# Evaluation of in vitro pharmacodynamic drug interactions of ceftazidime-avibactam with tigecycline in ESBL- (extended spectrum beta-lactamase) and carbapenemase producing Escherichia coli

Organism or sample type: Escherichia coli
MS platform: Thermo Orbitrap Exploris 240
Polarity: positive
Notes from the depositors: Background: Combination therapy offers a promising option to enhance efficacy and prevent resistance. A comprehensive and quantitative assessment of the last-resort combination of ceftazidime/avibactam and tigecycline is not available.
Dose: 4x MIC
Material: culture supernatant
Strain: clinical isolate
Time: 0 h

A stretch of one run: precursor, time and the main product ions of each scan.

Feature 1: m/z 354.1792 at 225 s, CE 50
BIG PEAKS (30-100%): 70.0651, 228.4094. MID-SIZE PEAKS (10-30%): 92.2393, 98.0967, 228.3553, 228.4517, 255.1319.

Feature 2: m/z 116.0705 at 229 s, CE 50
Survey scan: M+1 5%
BIG PEAKS (30-100%): 70.0651. MID-SIZE PEAKS (10-30%): 116.0706.

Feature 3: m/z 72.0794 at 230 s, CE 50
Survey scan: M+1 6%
BIG PEAKS (30-100%): 55.0542, 72.0807. MID-SIZE PEAKS (10-30%): 57.0573.

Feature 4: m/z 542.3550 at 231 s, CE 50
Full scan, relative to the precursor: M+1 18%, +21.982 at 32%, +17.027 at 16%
BIG PEAKS (30-100%): 70.0650, 103.9217, 381.0806, 420.8654.

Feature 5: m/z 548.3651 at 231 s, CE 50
BIG PEAKS (30-100%): 70.0651, 72.0806, 117.9745, 475.5504.

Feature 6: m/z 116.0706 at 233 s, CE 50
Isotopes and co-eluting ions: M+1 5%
BIG PEAKS (30-100%): 70.0651. MID-SIZE PEAKS (10-30%): 116.0706.

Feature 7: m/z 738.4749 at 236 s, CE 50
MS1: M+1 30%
BIG PEAKS (30-100%): 213.1238. MID-SIZE PEAKS (10-30%): 258.7770, 270.8073, 366.2464.

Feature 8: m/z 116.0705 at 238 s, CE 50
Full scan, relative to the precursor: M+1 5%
BIG PEAKS (30-100%): 70.0651. MID-SIZE PEAKS (10-30%): 116.0706.

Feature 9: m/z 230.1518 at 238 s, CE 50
BIG PEAKS (30-100%): 70.0651, 71.0684.

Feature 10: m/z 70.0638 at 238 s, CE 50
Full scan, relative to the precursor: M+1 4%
BIG PEAKS (30-100%): 70.0651. SMALL PEAKS (0-10%): 43.0541, 68.0494.

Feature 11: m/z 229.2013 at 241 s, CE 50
BIG PEAKS (30-100%): 70.0651.

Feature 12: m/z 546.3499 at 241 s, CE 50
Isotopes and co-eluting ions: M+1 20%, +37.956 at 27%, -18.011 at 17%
BIG PEAKS (30-100%): 70.0650. MID-SIZE PEAKS (10-30%): 131.9666, 229.1557, 288.0476.
